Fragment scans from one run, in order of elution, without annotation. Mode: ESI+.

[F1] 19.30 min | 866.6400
682.757   100%, 809.714   54%, 184.082   50%, 726.547   32%,
682.115   27%, 831.571   21%, 808.837   15%, 658.474   13%,
850.414   10%, 745.500   9%, 684.552   8%, 736.697   7%,
586.368   6%, 526.399   6%, 818.420   6%, 725.407   5%,
582.348   5%, 849.519   5%, 388.355   4%, 478.435   4%,
233.087   4%, 221.282   3%, 539.853   3%, 762.855   3%,
479.423   2%

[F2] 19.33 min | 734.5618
184.003   100%, 185.000   26%, 185.989   10%

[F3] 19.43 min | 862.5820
759.563   100%, 780.696   90%, 803.520   48%, 743.683   34%,
677.715   31%, 819.455   24%, 844.927   24%, 776.118   18%,
184.092   14%, 804.574   13%, 556.672   13%, 639.513   12%,
845.555   10%, 314.147   9%, 679.736   8%, 705.591   8%,
655.777   8%, 283.076   8%, 207.967   7%, 293.163   5%,
185.228   5%, 830.451   5%, 826.656   5%, 758.769   5%,
580.439   4%, 576.687   4%, 704.679   4%, 186.051   4%,
641.607   3%, 477.146   3%, 549.331   3%, 565.253   3%,
224.125   3%, 215.933   3%

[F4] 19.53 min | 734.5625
184.005   100%, 185.000   25%, 186.014   10%

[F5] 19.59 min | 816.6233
631.638   100%, 758.542   53%, 675.541   44%, 630.782   5%,
184.022   4%

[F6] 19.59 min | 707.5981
184.074   100%, 185.078   27%, 186.078   12%

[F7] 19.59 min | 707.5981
184.060   100%, 185.058   32%, 186.053   15%, 689.689   7%

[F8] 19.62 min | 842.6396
183.996   100%, 701.681   36%, 657.592   27%, 783.496   17%,
659.570   13%, 784.719   11%, 656.849   6%, 227.263   6%,
700.379   5%, 810.833   4%, 655.795   3%, 558.228   3%,
601.725   3%, 369.429   3%, 797.780   2%

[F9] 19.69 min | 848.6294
790.639   100%, 789.557   41%, 605.627   39%, 223.123   24%,
184.072   19%, 831.593   16%, 717.736   12%, 566.509   11%,
665.599   9%, 806.836   9%, 778.705   9%, 583.879   7%,
185.055   7%, 224.018   7%, 746.705   6%, 818.542   6%,
609.641   6%, 608.549   5%, 736.584   5%, 576.778   5%,
478.375   5%, 811.916   5%, 820.701   5%, 671.568   4%,
507.458   4%, 797.021   4%, 649.359   3%, 297.295   3%,
358.239   3%, 537.354   3%, 797.934   3%, 635.307   3%,
816.806   3%, 476.245   3%, 761.456   3%, 564.351   3%

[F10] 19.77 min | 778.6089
184.074   100%, 605.553   29%, 637.520   25%, 95.086   5%,
262.255   5%, 109.102   4%, 578.241   3%, 593.545   3%,
354.955   2%, 686.785   2%, 294.007   2%, 685.895   2%,
517.064   2%, 520.457   2%, 540.376   2%, 133.156   2%,
219.173   2%, 636.616   2%

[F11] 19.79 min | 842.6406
657.578   100%, 701.562   85%, 783.592   70%, 184.075   19%,
782.686   13%, 283.063   8%, 748.462   8%, 655.642   8%,
824.385   6%, 228.291   6%, 227.202   6%, 480.495   5%,
532.464   5%, 484.432   4%, 659.707   4%, 483.542   4%,
807.017   4%, 474.331   4%, 560.139   3%, 205.007   3%,
749.248   3%, 784.380   3%, 810.576   3%, 462.396   2%,
741.552   2%, 787.033   2%, 577.605   2%, 504.272   2%

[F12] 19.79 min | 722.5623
184.074   100%, 185.078   27%, 186.079   11%

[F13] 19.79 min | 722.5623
183.993   100%, 185.015   28%, 186.024   14%, 364.304   3%

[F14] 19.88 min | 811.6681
753.685   100%, 184.033   89%, 185.042   21%, 186.052   9%,
626.604   6%, 714.708   3%, 630.771   2%

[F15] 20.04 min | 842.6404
701.598   100%, 657.639   78%, 783.650   26%, 782.685   7%,
184.157   7%, 784.739   5%, 658.415   5%, 824.849   5%,
645.892   3%, 560.542   3%, 543.916   3%

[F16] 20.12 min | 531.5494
271.313   100%, 289.324   18%, 432.244   13%, 259.315   12%,
163.041   6%, 307.088   5%, 380.856   5%, 103.009   5%,
370.095   5%, 98.126   5%, 116.840   4%, 181.199   4%,
117.998   4%, 118.062   4%

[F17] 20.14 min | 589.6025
531.428   100%, 513.725   75%, 265.193   25%, 422.243   24%,
357.234   19%, 260.242   17%, 125.156   14%, 223.137   13%,
572.668   13%, 534.578   11%, 173.123   9%, 215.223   9%,
261.257   9%, 315.336   7%, 532.230   6%, 235.081   6%,
557.713   6%, 321.214   5%, 423.450   5%, 505.469   4%,
519.347   3%

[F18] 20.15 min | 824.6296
766.551   100%, 765.917   22%, 184.058   14%, 625.659   5%,
806.610   5%, 693.723   5%, 764.559   4%, 683.632   3%,
637.520   3%, 185.050   3%, 657.533   2%

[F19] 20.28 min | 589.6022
531.560   100%, 422.433   34%, 513.832   15%, 513.168   13%,
353.340   13%, 533.699   12%, 191.188   10%, 525.150   8%,
284.343   8%, 260.195   6%, 530.776   6%, 233.282   6%,
502.819   5%, 515.527   5%, 228.273   4%, 135.059   3%,
371.282   2%

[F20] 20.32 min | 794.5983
184.019   100%, 185.011   19%, 735.475   11%, 527.418   6%,
186.046   5%, 526.377   4%, 528.351   3%, 553.384   3%,
611.710   2%

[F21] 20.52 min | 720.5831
184.074   100%, 185.078   25%, 186.079   11%

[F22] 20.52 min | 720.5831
183.998   100%, 184.997   27%, 186.013   12%

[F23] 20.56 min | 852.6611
793.500   100%, 629.721   70%, 465.507   68%, 490.529   54%,
343.181   47%, 794.841   46%, 831.627   35%, 721.839   33%,
526.855   33%, 277.349   32%, 464.460   29%, 361.264   26%,
667.649   26%, 770.337   25%, 818.335   23%, 635.508   23%,
214.061   21%, 768.629   19%, 592.295   19%, 834.528   17%,
524.539   16%, 789.372   15%, 711.706   14%, 765.724   14%,
590.665   14%, 466.439   12%, 735.974   11%, 595.559   10%,
792.542   10%, 780.494   9%, 736.748   9%, 833.528   6%,
584.246   6%, 185.884   3%

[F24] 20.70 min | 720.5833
184.074   100%, 185.078   25%, 186.079   11%

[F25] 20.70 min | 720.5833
183.990   100%, 184.967   26%, 186.009   10%

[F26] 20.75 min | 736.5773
184.074   100%, 185.078   26%, 186.079   10%

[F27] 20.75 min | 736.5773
183.997   100%, 184.985   27%, 185.986   10%

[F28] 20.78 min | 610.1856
355.071   100%, 285.011   39%, 299.063   28%, 221.085   25%,
239.096   23%, 149.045   20%, 400.986   13%, 281.052   12%,
418.997   11%, 415.038   10%, 167.056   8%, 91.058   8%,
344.978   7%, 267.000   4%, 225.044   3%

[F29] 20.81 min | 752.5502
391.320   100%, 390.331   63%, 392.312   61%, 734.595   43%,
365.305   29%, 362.318   29%, 364.318   22%, 363.350   19%,
361.294   16%, 388.355   14%, 366.321   13%, 389.354   10%,
387.342   6%, 611.561   4%

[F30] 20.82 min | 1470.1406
735.677   100%, 734.654   62%, 736.652   51%, 749.701   14%,
750.659   8%, 748.684   7%, 918.732   6%, 1411.299   4%,
919.780   4%, 917.681   4%

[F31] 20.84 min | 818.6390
677.590   100%, 760.589   71%, 184.015   62%, 578.318   9%,
480.371   4%, 633.680   4%, 391.308   3%, 478.371   2%

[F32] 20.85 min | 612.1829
357.069   100%, 355.071   56%, 356.072   40%, 285.011   33%,
149.045   29%, 287.008   27%, 221.085   26%, 239.096   26%,
299.063   25%, 301.061   20%, 402.984   15%, 286.011   14%,
420.994   12%, 91.058   12%, 241.093   12%, 223.082   11%,
167.056   11%, 417.038   11%, 300.064   10%, 281.053   10%,
240.097   9%, 283.050   8%, 222.086   8%, 346.976   6%,
151.042   5%, 416.039   5%, 401.985   5%, 418.997   5%,
400.986   5%, 225.044   5%, 169.053   4%, 344.978   4%,
150.045   4%, 282.052   4%, 419.996   4%, 266.999   3%

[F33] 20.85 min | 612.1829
357.122   100%, 355.121   65%, 356.130   39%, 579.144   8%,
281.071   6%, 283.113   5%, 373.128   5%, 221.197   5%,
371.112   4%, 269.045   3%, 223.151   3%, 595.288   2%,
282.115   2%, 372.280   2%, 267.002   2%

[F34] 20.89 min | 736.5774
184.074   100%, 185.078   27%, 186.078   12%

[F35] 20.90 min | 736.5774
184.034   100%, 185.023   29%, 186.021   13%

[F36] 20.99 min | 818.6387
760.669   100%, 184.036   19%, 633.701   19%, 677.541   8%

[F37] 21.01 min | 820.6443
184.040   100%, 761.517   46%, 762.719   29%, 635.635   27%,
679.705   16%, 637.612   9%, 782.708   7%, 802.533   4%,
634.834   3%, 506.353   3%, 553.500   3%, 185.162   3%,
633.545   3%, 678.686   3%, 579.402   2%, 638.658   2%

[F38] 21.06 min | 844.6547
659.544   100%, 183.958   51%, 703.643   29%, 578.475   12%,
784.599   11%, 663.472   8%, 702.264   5%, 505.455   5%,
504.397   4%, 786.707   4%, 660.363   3%, 506.390   3%,
824.760   3%, 335.308   3%, 587.526   3%, 255.840   3%,
657.959   3%, 218.081   2%

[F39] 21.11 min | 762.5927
184.059   100%, 378.291   28%, 185.069   21%, 385.325   12%,
186.092   8%, 744.581   4%

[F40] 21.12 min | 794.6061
653.546   100%, 184.004   65%, 652.601   15%, 651.567   5%,
654.152   2%

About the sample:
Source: Homo sapiens
Acquired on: LTQ Orbitrap Velos
Preparation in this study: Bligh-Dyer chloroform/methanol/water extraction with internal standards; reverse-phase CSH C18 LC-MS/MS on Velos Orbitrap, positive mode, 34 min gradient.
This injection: material: cells; strain: HEK293T-ACE2; treatment: SARS-CoV-2 infection (USA-WA1/2020)
Data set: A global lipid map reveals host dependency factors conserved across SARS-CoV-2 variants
